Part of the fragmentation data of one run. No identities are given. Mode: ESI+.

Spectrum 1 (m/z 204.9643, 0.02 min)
192.9657	8
191.9717	11
190.9958	100
186.9975	7
186.9651	11
186.9308	8
177.9569	15
176.9792	8
175.0011	7
172.9850	9
172.9451	7
164.0401	12
163.0018	32
158.9963	8
145.9662	8
144.9922	16
98.9861	9
84.9595	24

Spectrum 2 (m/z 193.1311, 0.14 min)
193.1279	51
183.0192	35
179.9563	30
178.9595	97
174.9915	38
165.0085	100
164.9809	97
160.9644	41
150.9785	30
146.9967	46
146.9680	68
136.9535	23
135.0440	83
132.9717	90
116.9750	33
100.9912	45
90.9478	30
84.9600	71

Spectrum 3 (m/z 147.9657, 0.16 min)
125.0032	10
121.9497	4
121.0271	10
120.9800	5
111.0233	14
106.9915	6
103.9393	4
102.9701	21
97.0071	6
84.9596	100

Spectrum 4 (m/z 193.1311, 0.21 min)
193.1279	43
183.0182	43
179.9565	27
178.9593	88
174.9914	32
165.0081	100
164.9828	72
160.9668	42
150.9794	29
148.9641	23
146.9971	43
146.9682	46
135.0441	70
132.9716	69
116.9771	42
100.9909	30
90.9480	22
84.9594	62

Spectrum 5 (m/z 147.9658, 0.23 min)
125.0023	8
121.0284	7
111.0233	15
106.9925	5
102.9697	17
84.9597	100

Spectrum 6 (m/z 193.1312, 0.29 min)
193.1273	53
183.0184	40
178.9581	74
174.9912	36
165.9776	27
165.0076	100
164.9805	78
160.9660	46
150.9790	28
146.9962	30
146.9684	41
135.0439	70
132.9721	71
128.9858	24
116.9747	40
100.9909	42
90.9475	31
84.9596	78

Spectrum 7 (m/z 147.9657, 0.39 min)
139.0179	5
125.0026	10
121.0271	8
120.9804	5
111.0234	13
102.9698	16
97.0074	4
84.9596	100

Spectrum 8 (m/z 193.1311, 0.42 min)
193.1282	56
183.0180	35
179.9579	26
178.9598	76
174.9918	33
165.0083	100
164.9807	77
160.9665	49
147.9676	29
146.9973	56
146.9680	53
135.0435	77
132.9716	82
128.9867	27
116.9750	39
100.9913	39
90.9478	27
84.9599	76

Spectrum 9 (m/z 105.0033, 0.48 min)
105.0034	31
86.9928	87
68.9822	100

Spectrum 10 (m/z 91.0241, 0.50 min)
91.0255	6
89.0074	6
77.0083	9
72.9371	100
58.9981	4

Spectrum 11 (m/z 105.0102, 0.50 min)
87.9939	6
86.9927	79
69.9832	8
68.9823	100

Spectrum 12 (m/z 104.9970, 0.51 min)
87.9937	5
86.9926	80
69.9830	6
68.9822	100

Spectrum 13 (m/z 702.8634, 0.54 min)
430.9141	10
362.9262	27
294.9386	7
226.9512	100
158.9640	44
90.9766	39

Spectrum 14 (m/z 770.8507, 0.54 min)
430.9135	19
362.9264	29
294.9392	5
226.9514	100
158.9641	45
90.9767	38

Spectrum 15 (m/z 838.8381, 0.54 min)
498.9011	6
430.9134	33
362.9261	31
294.9389	7
226.9512	100
158.9640	46
90.9766	35

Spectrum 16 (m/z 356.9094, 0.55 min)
288.9211	57
220.9343	100
90.9767	96

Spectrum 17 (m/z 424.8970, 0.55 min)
288.9218	77
220.9343	100
90.9766	100

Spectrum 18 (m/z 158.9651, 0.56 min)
92.9808	16
91.9800	86
90.9766	100

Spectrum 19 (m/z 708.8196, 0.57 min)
436.8642	24
378.8994	8
368.8746	41
352.8973	9
322.8862	15
300.8928	28
254.8990	14
242.9254	57
232.8978	100
226.9514	37
216.9226	22
174.9380	18
164.9206	16
158.9641	20
106.9506	30
96.9218	59
90.9766	24
80.9478	9

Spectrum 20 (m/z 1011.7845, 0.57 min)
410.8567	13
352.8953	11
342.8671	9
283.0697	18
242.9253	31
232.8962	23
226.9514	100
218.9198	12
216.9228	68
174.9382	14
158.9641	68
122.9241	14
112.8956	17
106.9505	25
98.9190	11
96.9217	28
90.9767	75
80.9479	26

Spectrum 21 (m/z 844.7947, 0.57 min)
436.8619	47
420.8864	17
368.8723	48
352.8948	17
300.8897	15
283.0696	23
242.9252	75
232.8968	100
226.9515	96
218.9202	19
216.9227	66
174.9380	26
158.9641	65
112.8956	19
106.9506	34
96.9218	70
90.9766	83
80.9479	33

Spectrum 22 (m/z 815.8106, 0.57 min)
418.7999	25
299.0419	22
283.0699	71
244.8707	26
242.9244	26
234.8945	27
232.8968	77
226.9513	82
222.8691	19
218.9204	32
216.9226	82
158.9640	65
112.8955	28
106.9504	25
98.9190	38
96.9218	100
90.9767	82
80.9479	44

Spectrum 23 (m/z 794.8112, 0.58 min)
562.5861	6
446.6686	8
444.6702	7
299.0437	36
285.0688	6
284.0725	9
283.0694	100
277.0610	12
272.7925	7
270.7973	14
261.0868	8
256.8194	7
254.8224	8
212.8382	6
196.8652	8
98.9191	8
96.9217	53
80.9477	20

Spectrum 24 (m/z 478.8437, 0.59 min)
283.0695	10
241.1030	41
240.1084	65
239.1057	100
131.1178	6

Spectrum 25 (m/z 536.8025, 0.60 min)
440.9818	5
416.7703	5
407.0213	13
299.0427	100
295.0648	8
285.0695	5
284.0705	5
283.0696	35
277.0572	15
261.0883	11
217.2592	8
164.9307	6

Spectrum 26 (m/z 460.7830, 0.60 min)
425.0091	14
283.0695	100
199.9905	5
164.9298	16

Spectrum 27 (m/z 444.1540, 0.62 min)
216.7485	5
206.0548	100
184.0726	17
164.9296	6
146.9816	29
86.0961	4

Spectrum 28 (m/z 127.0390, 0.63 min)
127.0369	100
110.0072	8
109.0280	48
109.0127	9
108.9141	6
99.0440	18
97.0285	20
90.9031	11
85.0286	6
83.0124	5
82.0651	9
81.0703	8
81.0335	59
71.0492	11
69.0335	40
57.0449	5
55.0180	6
53.0391	10

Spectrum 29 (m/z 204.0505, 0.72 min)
191.9733	7
189.0134	4
188.9240	23
188.8816	5
187.9171	6
177.9563	11
172.9524	8
170.9130	13
163.9775	5
154.9410	4
146.9817	100
145.9663	4
98.9842	6
90.9478	8
86.0965	16
80.9478	48

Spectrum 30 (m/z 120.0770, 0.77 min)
111.0236	4
102.9701	16
102.0914	5
84.9597	100
61.0398	11

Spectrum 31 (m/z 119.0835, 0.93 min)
108.9582	4
90.9476	23
74.9528	6
73.0842	100
72.9370	14
72.0807	31
56.9424	10
56.0577	8

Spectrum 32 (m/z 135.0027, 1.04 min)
102.9702	5
87.0996	10
84.9595	100

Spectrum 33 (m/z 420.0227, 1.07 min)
420.0224	49
402.0126	16
384.0023	6
305.9910	62
287.9803	100
269.9697	6
172.9515	4
154.9415	7
136.9306	4

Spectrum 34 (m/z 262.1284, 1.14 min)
262.1305	100
244.1173	74
234.1330	14
216.1228	92
198.1119	25
164.9204	11
161.0674	9
143.0579	10
130.0859	22
127.0393	12
118.0858	34
114.0913	6
102.0913	9
97.0279	12
85.0286	7
84.9592	11
84.0805	18
72.0807	31

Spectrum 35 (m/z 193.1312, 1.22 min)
183.0188	49
178.9600	53
174.9916	43
165.0082	100
164.9810	58
160.9679	36
157.0135	27
150.9791	23
146.9974	45
146.9683	30
139.0033	23
135.0439	83
132.9709	69
129.0183	64
116.9749	33
100.9909	57
84.9594	79
56.9652	19

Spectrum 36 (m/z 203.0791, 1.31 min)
189.0003	100
188.9240	40
186.0071	81
185.9275	39
185.0061	25
184.9692	77
174.9887	16
173.0073	11
170.9910	21
170.9126	19
158.0121	62
140.0017	79
130.9811	14
122.9737	20
104.9633	26
90.9483	11
85.0281	40
84.9593	24

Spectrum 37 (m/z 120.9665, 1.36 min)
102.9702	5
93.0448	11
84.9597	100

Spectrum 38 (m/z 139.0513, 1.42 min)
130.9820	11
122.0430	33
116.9657	6
114.0888	15
113.0188	21
112.9678	5
96.0787	6
74.0963	100

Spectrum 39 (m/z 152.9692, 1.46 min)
102.9702	15
84.9597	100

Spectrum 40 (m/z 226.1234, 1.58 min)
226.1226	35
212.9636	7
208.9590	9
199.0075	6
181.9172	5
181.1232	5
180.1178	100
179.1114	52
163.0904	14
162.0841	39
161.1015	9
144.9990	5
136.0695	13
135.0970	7
134.0899	20
90.9764	13

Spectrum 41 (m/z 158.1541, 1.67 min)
158.1536	21
154.9812	5
146.9761	4
145.9676	6
144.9974	62
144.0013	9
141.0001	6
140.9437	4
131.9530	9
130.9817	100
129.9857	15
116.9660	52
115.9698	7
112.9675	15
98.9555	9
96.9624	8
93.9354	5
80.9452	16

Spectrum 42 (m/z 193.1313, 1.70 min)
193.1284	40
183.0183	37
178.9584	56
174.9913	43
165.0092	74
164.9794	64
160.9647	46
150.9785	30
148.9644	21
147.9658	18
146.9964	37
146.9675	39
135.0441	100
132.9716	73
116.9765	46
100.9907	35
90.9475	23
84.9596	78

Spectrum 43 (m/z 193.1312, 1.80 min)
183.0192	16
178.9595	27
174.9906	15
165.0083	33
164.9833	26
160.9667	22
150.9776	12
148.9644	8
146.9962	18
146.9678	17
135.0440	100
132.9721	31
128.9854	10
116.9763	17
100.9908	15
90.9476	10
84.9596	28
58.0654	17

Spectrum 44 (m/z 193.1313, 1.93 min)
193.1277	35
183.0189	40
178.9584	56
174.9908	35
165.0086	84
164.9818	62
160.9675	36
150.9812	18
146.9959	35
146.9678	42
135.0439	100
132.9716	75
128.9858	23
116.9751	45
100.9911	29
90.9475	24
84.9596	69
58.0653	21

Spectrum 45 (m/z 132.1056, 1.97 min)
118.9417	8
104.9633	18
102.9471	4
90.9474	13
88.9679	7
87.1000	100
86.9522	5
86.0965	26
74.9530	12
72.9369	8
56.9424	16

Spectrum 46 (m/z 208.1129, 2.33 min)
208.1126	100
190.9910	4
190.9492	4
163.1108	3
162.1076	57
161.1011	6
135.0963	8
84.9596	3

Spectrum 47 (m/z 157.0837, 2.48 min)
157.0812	51
155.0027	10
144.0009	21
143.0020	28
142.9378	10
138.9537	18
129.9859	24
128.9867	43
120.9806	9
115.9708	14
114.9707	26
112.9659	31
106.9630	17
102.9702	19
92.9483	20
91.9402	21
88.9525	100
84.9596	63

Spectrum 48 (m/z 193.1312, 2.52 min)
193.1293	25
183.0173	16
178.9733	46
165.0082	43
164.9807	36
160.9659	44
150.9819	29
148.9645	24
147.9656	21
146.9964	21
146.9677	30
136.9533	19
135.0439	100
132.9709	72
116.9757	43
100.9905	16
90.9475	15
84.9594	35

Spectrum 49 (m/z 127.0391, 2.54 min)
127.0355	66
113.0189	100
111.0219	5
109.0268	8
99.0031	22
95.0076	4
82.0646	5

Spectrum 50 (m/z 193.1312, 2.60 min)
193.1286	23
183.0177	15
178.9732	38
178.9614	30
165.0074	37
164.9799	41
160.9653	44
150.9810	30
148.9642	24
147.9655	19
146.9960	21
146.9677	28
135.0439	100
132.9710	79
116.9753	43
105.9586	16
84.9598	31
58.0652	18

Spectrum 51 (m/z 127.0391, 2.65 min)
127.0352	62
113.0188	100
111.0227	5
109.0278	8
99.0030	20
95.0074	5

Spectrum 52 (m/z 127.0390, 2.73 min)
127.0353	63
113.0188	100
111.0213	4
109.0271	5
99.0032	22
97.0068	4
95.0078	6
84.0435	7

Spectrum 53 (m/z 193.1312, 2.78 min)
193.1292	9
178.9796	38
165.0078	27
164.9800	22
160.9651	36
150.9811	23
148.9649	18
147.9653	17
146.9964	13
146.9680	16
136.9539	10
135.0439	100
132.9707	64
116.9755	30
100.9914	12
90.9483	9
84.9597	22
58.0653	14

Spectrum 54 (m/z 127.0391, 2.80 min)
127.0351	58
113.0187	100
111.0219	5
99.0029	21
97.0066	5
95.0077	5

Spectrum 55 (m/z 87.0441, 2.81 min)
87.0442	100
71.0130	10
70.0646	7
69.0696	14
54.0504	4

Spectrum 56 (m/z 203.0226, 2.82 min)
189.0046	100
185.0035	8
174.9833	7
173.0033	4
170.9949	32
152.9853	4
86.0962	16

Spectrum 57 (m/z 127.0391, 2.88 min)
113.0187	100
111.0222	5
109.0271	6
99.0032	23
95.0077	5
82.0643	4

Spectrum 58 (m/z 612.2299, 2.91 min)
612.2301	100
595.2054	6
594.2227	6
568.2390	8
550.2289	3
484.1719	11
466.1600	13
438.1656	13
355.1292	12
340.1284	3
337.1190	3
310.1067	3
302.1021	10
287.1007	4
284.0908	13
269.0910	12
252.0648	4
68.0209	4

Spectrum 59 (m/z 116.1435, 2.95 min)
116.1433	12
102.9702	17
84.9596	100

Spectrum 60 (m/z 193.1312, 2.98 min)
193.1302	18
178.9727	55
165.9759	11
165.0071	22
164.9795	28
160.9656	44
150.9814	28
148.9642	22
147.9653	22
146.9956	11
146.9679	20
135.0439	100
134.9838	13
132.9719	72
116.9756	44
90.9476	17
84.9596	23
58.0652	17

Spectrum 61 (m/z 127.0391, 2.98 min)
127.0352	54
113.0187	100
111.0225	4
109.0270	4
99.0031	19
95.0076	5

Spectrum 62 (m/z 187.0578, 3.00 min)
187.0574	30
173.9930	7
172.9921	100
159.9845	19
154.9831	15
146.9768	6
144.9972	32
144.9606	10
131.9531	13
130.9816	14
116.9660	34
98.9554	8
80.9450	24

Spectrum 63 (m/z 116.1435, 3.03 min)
116.1433	13
102.9702	18
84.9597	100
74.0964	4

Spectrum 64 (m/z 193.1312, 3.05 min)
178.9776	75
165.0079	24
164.9798	37
160.9652	55
150.9773	34
148.9651	29
147.9655	27
146.9958	17
146.9680	20
135.0439	100
134.9841	16
132.9718	97
116.9757	55
105.9581	19
90.9479	21
84.9592	28
72.9370	17
58.0654	16

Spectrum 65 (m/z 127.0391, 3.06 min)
113.0188	100
111.0225	5
109.0279	5
99.0032	19
95.0085	6

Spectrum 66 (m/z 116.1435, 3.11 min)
116.1435	15
102.9703	16
84.9597	100
74.0965	4

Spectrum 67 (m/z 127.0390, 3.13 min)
127.0350	54
113.0189	100
111.0223	5
99.0034	17
95.0077	5

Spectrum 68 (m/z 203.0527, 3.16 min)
203.0533	17
189.0000	100
185.0057	15
174.9841	17
173.0038	8
171.0630	6
170.9891	19
158.9905	8
144.9967	5
103.0945	5
102.0913	5
86.0960	16
84.9596	5

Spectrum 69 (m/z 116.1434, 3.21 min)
116.1433	12
102.9701	17
84.9596	100

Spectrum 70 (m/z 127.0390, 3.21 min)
113.0187	100
111.0219	6
109.0270	4
99.0030	21
95.0077	6

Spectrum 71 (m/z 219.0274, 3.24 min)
206.9802	9
205.0116	100
204.9737	5
203.1436	7
190.9962	15
190.9578	9
186.9992	16
182.9028	5
175.0006	16
173.0129	6
172.9508	23
154.9407	10
84.9597	9

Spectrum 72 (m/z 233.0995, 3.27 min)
233.1005	100
220.9972	4
219.0226	10
218.9452	18
215.0188	4
205.0060	7
204.9331	5
200.9454	5
192.9652	6
186.9927	5
182.9026	3
176.9397	4
172.9515	9
158.9274	8
154.9409	7
136.9318	4
129.0528	6
84.9596	12

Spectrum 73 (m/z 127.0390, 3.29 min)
113.0188	100
111.0227	5
99.0033	20
95.0084	6

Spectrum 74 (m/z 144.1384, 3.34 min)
135.0078	18
130.9820	15
120.9808	5
116.9967	20
102.9700	17
98.9866	18
84.9596	100
62.0600	9
56.9650	5

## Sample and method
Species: Mus musculus
MS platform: Q Exactive HF
Sample: material: pancreatic islets
Dataset: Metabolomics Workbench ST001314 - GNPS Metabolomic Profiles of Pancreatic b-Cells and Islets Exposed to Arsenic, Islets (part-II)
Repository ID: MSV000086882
